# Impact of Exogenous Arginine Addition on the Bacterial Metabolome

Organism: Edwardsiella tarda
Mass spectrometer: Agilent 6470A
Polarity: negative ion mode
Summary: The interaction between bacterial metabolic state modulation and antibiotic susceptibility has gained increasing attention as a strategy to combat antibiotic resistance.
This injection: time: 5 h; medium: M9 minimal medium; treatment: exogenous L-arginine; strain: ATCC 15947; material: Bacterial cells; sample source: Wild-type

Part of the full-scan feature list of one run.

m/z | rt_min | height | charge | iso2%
244.984 | 6.87 | 4.0e5 | - | -
368.184 | 6.88 | 2.8e6 | - | -
291.160 | 6.88 | 9.4e5 | - | -
495.236 | 6.88 | 8.1e5 | - | -
669.016 | 6.88 | 5.2e5 | - | -
362.176 | 6.88 | 4.9e5 | - | -
525.035 | 6.88 | 4.8e5 | - | -
374.906 | 6.89 | 1.2e6 | - | -
309.170 | 6.89 | 5.7e5 | - | -
637.009 | 6.89 | 4.7e5 | - | -
402.893 | 6.91 | 7.0e5 | - | -
229.180 | 6.91 | 6.9e5 | - | -
241.010 | 6.91 | 4.5e5 | - | -
315.007 | 6.91 | 4.0e5 | - | -
416.979 | 6.91 | 4.0e5 | - | -
258.150 | 6.92 | 2.2e6 | - | -
112.980 | 6.92 | 5.6e5 | - | -
242.176 | 6.92 | 4.4e5 | - | -
412.210 | 6.93 | 1.9e6 | - | -
299.012 | 6.93 | 3.6e5 | - | -
249.149 | 6.94 | 1.3e6 | - | -
602.232 | 6.94 | 1.2e6 | - | -
670.220 | 6.94 | 6.9e5 | - | -
451.283 | 6.95 | 2.4e6 | 1 | -
985.555 | 6.95 | 5.6e5 | - | -
609.018 | 6.95 | 4.2e5 | - | -
555.027 | 6.95 | 3.8e5 | - | -
559.000 | 6.95 | 3.8e5 | - | -
478.257 | 6.96 | 1.8e6 | 1 | -
232.984 | 6.96 | 1.2e6 | - | -
215.165 | 6.96 | 9.7e5 | - | -
187.133 | 6.96 | 7.4e5 | - | -
162.981 | 6.96 | 3.7e5 | - | -
571.022 | 6.96 | 3.7e5 | - | -
497.252 | 6.97 | 1.5e6 | - | -
267.102 | 6.97 | 1.2e6 | - | -
421.101 | 6.97 | 1.1e6 | - | -
443.082 | 6.97 | 7.9e5 | - | -
503.203 | 6.97 | 6.7e5 | - | -
267.196 | 6.97 | 5.2e5 | - | -
511.071 | 6.97 | 4.4e5 | - | -
140.034 | 6.98 | 5.2e5 | - | -
275.955 | 6.98 | 4.3e5 | - | -
338.874 | 6.98 | 4.0e5 | - | -
102.956 | 6.99 | 2.2e6 | - | -
326.903 | 6.99 | 4.6e5 | - | -
255.196 | 6.99 | 4.3e5 | - | -
193.086 | 6.99 | 4.0e5 | - | -
202.993 | 6.99 | 3.3e5 | - | -
242.985 | 7.00 | 3.5e5 | - | -
303.006 | 7.00 | 3.2e5 | - | -
351.179 | 7.01 | 1.7e6 | - | -
345.031 | 7.01 | 1.2e6 | - | -
283.110 | 7.01 | 1.1e6 | - | -
183.102 | 7.01 | 1.0e6 | - | -
419.166 | 7.01 | 4.8e5 | - | -
116.932 | 7.01 | 3.8e5 | - | -
277.142 | 7.02 | 5.2e5 | - | -
285.207 | 7.02 | 4.6e5 | - | -
557.023 | 7.03 | 4.3e5 | - | -
367.018 | 7.03 | 3.5e5 | - | -
289.010 | 7.03 | 3.3e5 | - | -
355.210 | 7.04 | 2.0e6 | - | -
436.218 | 7.04 | 1.2e6 | - | -
301.120 | 7.04 | 8.4e5 | - | -
423.198 | 7.04 | 5.3e5 | - | -
510.985 | 7.04 | 4.2e5 | - | -
423.215 | 7.04 | 4.2e5 | - | -
595.000 | 7.04 | 3.5e5 | - | -
258.916 | 7.04 | 3.3e5 | - | -
505.218 | 7.05 | 1.1e6 | - | -
463.300 | 7.05 | 6.6e5 | - | -
337.133 | 7.05 | 4.3e5 | - | -
243.946 | 7.05 | 3.5e5 | - | -
551.013 | 7.05 | 3.2e5 | - | -
300.902 | 7.06 | 4.4e5 | - | -
527.033 | 7.06 | 3.2e5 | - | -
257.175 | 7.07 | 3.0e6 | 1 | -
279.157 | 7.07 | 1.3e6 | - | -
222.076 | 7.07 | 1.1e6 | - | -
181.975 | 7.07 | 5.7e5 | - | -
469.276 | 7.07 | 4.2e5 | - | -
146.996 | 7.08 | 6.4e5 | - | -
503.239 | 7.08 | 5.8e5 | - | -
311.186 | 7.08 | 4.2e5 | - | -
311.128 | 7.08 | 4.1e5 | - | -
269.212 | 7.09 | 1.1e6 | - | -
249.113 | 7.09 | 5.1e5 | - | -
333.207 | 7.09 | 4.5e5 | - | -
480.272 | 7.10 | 1.5e6 | 1 | -
439.888 | 7.10 | 3.2e5 | - | -
281.137 | 7.11 | 1.4e6 | - | -
115.039 | 7.11 | 4.0e5 | - | -
434.012 | 7.11 | 3.5e5 | - | -
478.847 | 7.11 | 3.5e5 | - | -
315.253 | 7.12 | 5.3e5 | - | -
333.017 | 7.12 | 3.3e5 | - | -
241.180 | 7.13 | 1.1e6 | - | -
251.201 | 7.13 | 6.2e5 | - | -
295.191 | 7.13 | 5.6e5 | - | -
304.914 | 7.13 | 5.0e5 | - | -
363.179 | 7.13 | 4.7e5 | - | -
311.222 | 7.13 | 4.5e5 | - | -
293.139 | 7.13 | 3.5e5 | - | -
543.296 | 7.14 | 1.1e6 | - | -
112.980 | 7.14 | 5.3e5 | - | -
248.967 | 7.14 | 3.2e5 | - | -
313.078 | 7.15 | 9.1e5 | - | -
317.951 | 7.16 | 1.1e6 | - | -
243.196 | 7.16 | 5.5e5 | - | -
463.476 | 7.17 | 4.9e5 | - | -
464.302 | 7.17 | 3.8e5 | - | -
394.199 | 7.18 | 1.2e6 | 1 | -
600.261 | 7.18 | 1.1e6 | - | -
436.255 | 7.18 | 1.0e6 | - | -
536.261 | 7.18 | 8.9e5 | - | -
287.121 | 7.18 | 8.7e5 | - | -
735.234 | 7.18 | 7.6e5 | - | -
463.093 | 7.18 | 5.9e5 | - | -
244.985 | 7.18 | 4.2e5 | - | -
492.774 | 7.18 | 3.8e5 | - | -
667.246 | 7.19 | 1.8e6 | - | -
208.097 | 7.19 | 7.6e5 | - | -
803.222 | 7.19 | 3.5e5 | - | -
305.022 | 7.19 | 3.2e5 | - | -
593.241 | 7.19 | 3.2e5 | - | -
327.217 | 7.20 | 1.3e6 | - | -
162.981 | 7.20 | 3.6e5 | - | -
602.233 | 7.21 | 1.2e6 | - | -
438.225 | 7.21 | 1.1e6 | - | -
339.166 | 7.21 | 1.0e6 | - | -
420.213 | 7.21 | 9.4e5 | - | -
115.823 | 7.21 | 4.6e5 | - | -
128.034 | 7.21 | 4.1e5 | - | -
166.923 | 7.21 | 3.7e5 | - | -
209.003 | 7.21 | 3.5e5 | - | -
263.144 | 7.21 | 3.4e5 | - | -
670.221 | 7.22 | 5.8e5 | - | -
521.241 | 7.22 | 5.8e5 | - | -
668.250 | 7.22 | 5.4e5 | - | -
115.821 | 7.23 | 1.2e6 | - | -
566.182 | 7.23 | 3.4e5 | - | -
367.150 | 7.25 | 3.8e5 | - | -
243.946 | 7.25 | 3.3e5 | - | -
288.085 | 7.26 | 1.5e6 | - | -
277.180 | 7.26 | 1.2e6 | - | -
356.072 | 7.26 | 1.2e6 | - | -
334.091 | 7.26 | 1.1e6 | - | -
345.168 | 7.26 | 5.3e5 | - | -
112.980 | 7.26 | 4.8e5 | - | -
424.060 | 7.26 | 4.2e5 | - | -
112.963 | 7.27 | 8.9e5 | - | -
111.019 | 7.27 | 4.3e5 | - | -
159.946 | 7.27 | 3.3e5 | - | -
113.023 | 7.28 | 4.3e5 | - | -
287.223 | 7.28 | 3.4e5 | - | -
478.257 | 7.29 | 7.0e5 | - | -
308.915 | 7.29 | 6.0e5 | - | -
282.981 | 7.29 | 5.1e5 | - | -
238.931 | 7.30 | 1.6e6 | - | -
185.077 | 7.30 | 5.5e5 | - | -
178.948 | 7.30 | 4.7e5 | - | -
300.254 | 7.31 | 4.3e5 | - | -
442.893 | 7.31 | 7.4e5 | - | -
492.273 | 7.32 | 1.2e6 | 1 | -
173.925 | 7.32 | 1.1e6 | - | -
116.931 | 7.32 | 4.1e5 | - | -
578.869 | 7.32 | 4.0e5 | - | -
136.862 | 7.33 | 3.3e5 | - | -
247.170 | 7.36 | 1.1e6 | - | -
112.980 | 7.36 | 5.3e5 | - | -
277.144 | 7.37 | 1.5e6 | 1 | -
482.288 | 7.37 | 1.3e6 | 1 | -
239.067 | 7.37 | 8.9e5 | - | -
438.234 | 7.38 | 1.5e6 | - | -
505.218 | 7.38 | 8.6e5 | - | -
387.286 | 7.39 | 7.8e5 | - | -
271.191 | 7.39 | 7.7e5 | - | -
293.173 | 7.39 | 3.4e5 | - | -
265.148 | 7.40 | 3.3e5 | - | -
132.866 | 7.41 | 1.1e6 | - | -
494.288 | 7.41 | 6.0e5 | - | -
113.988 | 7.42 | 1.9e6 | - | -
113.007 | 7.42 | 9.6e5 | - | -
510.881 | 7.42 | 5.1e5 | - | -
362.940 | 7.43 | 7.2e5 | - | -
318.952 | 7.43 | 4.3e5 | - | -
215.165 | 7.44 | 1.9e6 | - | -
283.152 | 7.44 | 9.0e5 | - | -
328.763 | 7.44 | 5.3e5 | - | -
330.761 | 7.44 | 5.0e5 | - | -
464.202 | 7.45 | 2.3e6 | 1 | -
439.247 | 7.45 | 1.5e6 | 1 | -
249.963 | 7.45 | 1.2e6 | - | -
199.169 | 7.45 | 9.9e5 | - | -
532.190 | 7.45 | 6.6e5 | - | -
332.921 | 7.45 | 3.3e5 | - | -
446.905 | 7.46 | 2.2e6 | - | -
514.893 | 7.46 | 1.6e6 | - | -
376.903 | 7.46 | 3.8e5 | - | -
600.178 | 7.46 | 3.2e5 | - | -
300.254 | 7.47 | 1.3e6 | 1 | -
112.962 | 7.47 | 9.3e5 | - | -
267.196 | 7.47 | 6.9e5 | - | -
113.008 | 7.47 | 4.8e5 | - | -
368.241 | 7.47 | 4.7e5 | - | -
250.964 | 7.47 | 4.3e5 | - | -
499.281 | 7.47 | 4.3e5 | - | -
368.889 | 7.48 | 4.3e5 | - | -
316.957 | 7.48 | 3.7e5 | - | -
160.976 | 7.49 | 2.2e6 | - | -
112.980 | 7.49 | 4.4e5 | - | -
582.880 | 7.50 | 1.2e6 | - | -
724.873 | 7.50 | 6.0e5 | - | -
650.868 | 7.50 | 5.5e5 | - | -
335.222 | 7.51 | 1.2e6 | - | -
656.885 | 7.51 | 9.7e5 | - | -
427.209 | 7.51 | 5.3e5 | - | -
470.880 | 7.52 | 3.8e5 | - | -
311.222 | 7.53 | 7.1e5 | - | -
145.922 | 7.53 | 5.0e5 | - | -
337.199 | 7.56 | 6.0e5 | - | -
269.212 | 7.57 | 2.3e6 | 1 | -
134.864 | 7.57 | 7.6e5 | - | -
584.283 | 7.57 | 4.1e5 | - | -
536.216 | 7.57 | 3.8e5 | - | -
373.045 | 7.58 | 7.4e5 | - | -
419.050 | 7.58 | 4.5e5 | - | -
620.207 | 7.58 | 4.2e5 | - | -
420.215 | 7.58 | 3.2e5 | - | -
552.219 | 7.59 | 2.4e6 | 1 | -
450.271 | 7.59 | 1.9e6 | - | -
284.223 | 7.59 | 1.6e6 | 1 | -
642.189 | 7.59 | 5.0e5 | - | -
574.201 | 7.59 | 4.6e5 | - | -
183.174 | 7.59 | 3.7e5 | - | -
116.931 | 7.60 | 4.2e5 | - | -
112.962 | 7.61 | 9.0e5 | - | -
115.923 | 7.61 | 4.5e5 | - | -
116.904 | 7.61 | 3.6e5 | - | -
532.190 | 7.62 | 1.5e6 | 1 | -
600.178 | 7.62 | 8.6e5 | - | -
199.170 | 7.62 | 7.5e5 | - | -
668.166 | 7.62 | 4.2e5 | - | -
496.140 | 7.62 | 3.2e5 | - | -
385.938 | 7.63 | 7.0e5 | - | -
508.229 | 7.65 | 3.7e5 | - | -
440.241 | 7.66 | 2.4e6 | 1 | -
300.254 | 7.67 | 9.2e5 | - | -
368.241 | 7.67 | 3.4e5 | - | -
453.262 | 7.68 | 3.6e5 | - | -
494.288 | 7.68 | 3.3e5 | - | -
256.191 | 7.69 | 1.2e6 | - | -
116.932 | 7.69 | 3.4e5 | - | -
626.194 | 7.70 | 2.3e6 | 1 | -
694.182 | 7.70 | 1.0e6 | 1 | -
522.156 | 7.70 | 8.7e5 | 1 | -
480.189 | 7.70 | 8.6e5 | - | -
105.558 | 7.70 | 8.4e5 | - | -
113.008 | 7.70 | 7.6e5 | 3 | -
762.170 | 7.70 | 5.4e5 | - | -
452.287 | 7.70 | 5.3e5 | - | -
552.190 | 7.70 | 4.2e5 | - | -
273.016 | 7.70 | 3.8e5 | - | -
620.177 | 7.70 | 3.5e5 | - | -
427.209 | 7.71 | 6.2e5 | - | -
451.283 | 7.73 | 2.1e6 | - | -
478.257 | 7.73 | 5.2e5 | - | -
584.283 | 7.74 | 6.8e5 | 1 | -
241.180 | 7.75 | 3.3e5 | - | -
165.040 | 7.78 | 1.5e6 | - | -
149.008 | 7.78 | 3.8e5 | - | -
718.856 | 7.78 | 3.7e5 | - | -
337.133 | 7.80 | 4.6e5 | - | -
339.215 | 7.81 | 1.0e6 | 1 | -
521.213 | 7.83 | 4.7e5 | - | -
494.288 | 7.83 | 4.3e5 | - | -
410.231 | 7.84 | 8.0e5 | - | -
435.176 | 7.84 | 3.3e5 | - | -
367.188 | 7.85 | 2.3e6 | - | -
548.177 | 7.87 | 5.6e5 | - | -
105.558 | 7.88 | 1.7e6 | - | -
522.156 | 7.88 | 1.7e6 | 1 | 14
694.182 | 7.88 | 1.6e6 | 1 | -
480.189 | 7.88 | 1.3e6 | 1 | 32
105.560 | 7.88 | 8.8e5 | - | -
762.169 | 7.88 | 7.9e5 | 1 | -
845.471 | 7.88 | 6.3e5 | - | -
552.189 | 7.88 | 6.0e5 | - | -
423.250 | 7.88 | 4.6e5 | - | -
620.176 | 7.88 | 4.6e5 | - | -
867.453 | 7.88 | 4.5e5 | - | -
115.924 | 7.88 | 4.4e5 | - | -
196.037 | 7.88 | 4.3e5 | - | -
576.164 | 7.88 | 4.0e5 | - | -
105.808 | 7.88 | 3.4e5 | - | -
616.165 | 7.88 | 3.4e5 | - | -
830.157 | 7.89 | 4.0e5 | - | -
688.167 | 7.89 | 3.2e5 | - | -
113.008 | 7.90 | 6.9e5 | - | -
534.244 | 7.91 | 2.8e6 | 1 | -
602.232 | 7.91 | 6.9e5 | 1 | -
270.207 | 7.91 | 3.8e5 | - | -
670.220 | 7.91 | 3.7e5 | - | -
485.265 | 7.95 | 4.5e5 | - | -
379.189 | 7.96 | 5.0e5 | - | -
118.929 | 7.96 | 4.2e5 | - | -
276.160 | 7.97 | 1.2e6 | 1 | -
317.140 | 8.00 | 2.1e6 | 1 | -
397.138 | 8.01 | 3.1e6 | 1 | -
385.127 | 8.01 | 5.1e5 | - | -
478.257 | 8.01 | 4.3e5 | - | -
367.188 | 8.02 | 2.1e6 | 1 | -
410.231 | 8.03 | 1.5e6 | 1 | -
521.213 | 8.04 | 4.5e5 | - | -
480.272 | 8.09 | 3.4e5 | - | -
497.252 | 8.10 | 2.7e6 | 1 | -
323.171 | 8.10 | 6.2e5 | - | -
277.165 | 8.10 | 5.4e5 | - | -
158.977 | 8.11 | 2.3e6 | - | -
297.152 | 8.11 | 1.5e6 | 1 | -
436.246 | 8.11 | 1.4e6 | 1 | -
379.189 | 8.13 | 5.9e5 | - | -
130.916 | 8.13 | 3.2e5 | - | -
333.135 | 8.14 | 1.2e6 | 1 | -
294.953 | 8.15 | 7.7e5 | - | -
461.192 | 8.18 | 2.2e6 | 1 | -
113.007 | 8.18 | 7.1e5 | - | -
112.963 | 8.18 | 5.1e5 | - | -
225.185 | 8.19 | 2.1e6 | 1 | -
529.179 | 8.19 | 5.0e5 | - | -
415.128 | 8.20 | 8.2e5 | 1 | -
112.989 | 8.21 | 8.8e5 | - | -
271.227 | 8.21 | 6.6e5 | - | -
436.255 | 8.21 | 5.3e5 | - | -
115.943 | 8.21 | 4.3e5 | - | -
265.130 | 8.22 | 8.9e5 | - | -
747.412 | 8.23 | 5.0e5 | - | -
424.096 | 8.24 | 1.8e6 | - | -
421.642 | 8.25 | 1.2e6 | - | -
426.876 | 8.25 | 1.2e6 | - | -
347.171 | 8.25 | 6.8e5 | - | -
115.896 | 8.25 | 4.7e5 | - | -
311.201 | 8.26 | 1.7e6 | 1 | -
554.204 | 8.26 | 1.7e6 | 1 | -
578.179 | 8.26 | 1.0e6 | 1 | -
482.250 | 8.26 | 1.0e6 | - | -
550.192 | 8.26 | 1.0e6 | - | -
1075.445 | 8.26 | 5.8e5 | - | -
564.165 | 8.26 | 5.0e5 | 1 | -
116.930 | 8.26 | 4.5e5 | - | -
558.212 | 8.26 | 3.9e5 | - | -
646.168 | 8.26 | 3.7e5 | - | -
552.190 | 8.26 | 3.7e5 | - | -
106.316 | 8.26 | 3.2e5 | - | -
214.048 | 8.27 | 1.6e6 | - | -
106.312 | 8.27 | 1.6e6 | - | -
1007.459 | 8.27 | 1.1e6 | 1 | -
832.172 | 8.27 | 9.2e5 | 1 | -
123.058 | 8.27 | 7.4e5 | - | -
690.180 | 8.27 | 7.3e5 | - | -
618.179 | 8.27 | 6.3e5 | - | -
421.659 | 8.27 | 6.2e5 | - | -
426.859 | 8.27 | 5.6e5 | - | -
492.028 | 8.27 | 4.3e5 | - | -
939.472 | 8.28 | 2.2e6 | 1 | 15
764.185 | 8.28 | 1.7e6 | 1 | -
622.192 | 8.28 | 1.5e6 | 1 | -
509.222 | 8.28 | 7.5e5 | - | -
196.037 | 8.28 | 6.7e5 | - | -
635.260 | 8.28 | 6.0e5 | - | -
138.018 | 8.28 | 4.9e5 | - | -
106.315 | 8.28 | 4.7e5 | - | -
758.168 | 8.28 | 4.6e5 | - | -
900.161 | 8.28 | 4.6e5 | - | -
508.199 | 8.28 | 4.3e5 | - | -
973.555 | 8.28 | 3.5e5 | - | -
123.061 | 8.28 | 3.3e5 | - | -
1033.553 | 8.28 | 3.2e5 | - | -
243.196 | 8.28 | 2.3e6 | 1 | -
448.245 | 8.28 | 4.8e5 | - | -
224.791 | 8.28 | 3.8e5 | - | -
606.215 | 8.28 | 3.8e5 | 1 | -
466.256 | 8.28 | 3.2e5 | - | -
438.262 | 8.29 | 1.4e6 | 1 | -
311.184 | 8.29 | 1.0e6 | - | -
537.294 | 8.29 | 4.5e5 | - | -
529.303 | 8.30 | 3.9e5 | - | -
504.234 | 8.31 | 3.9e5 | - | -
115.924 | 8.32 | 4.1e5 | - | -
112.980 | 8.33 | 3.9e5 | - | -
654.287 | 8.33 | 3.6e5 | - | -
563.309 | 8.33 | 3.4e5 | - | -
543.320 | 8.34 | 8.9e5 | 1 | -
112.989 | 8.34 | 8.4e5 | - | -
505.219 | 8.34 | 3.6e5 | - | -
308.915 | 8.34 | 3.3e5 | - | -
461.192 | 8.35 | 1.8e6 | 1 | -
529.179 | 8.35 | 4.0e5 | - | -
556.289 | 8.36 | 4.3e5 | - | -
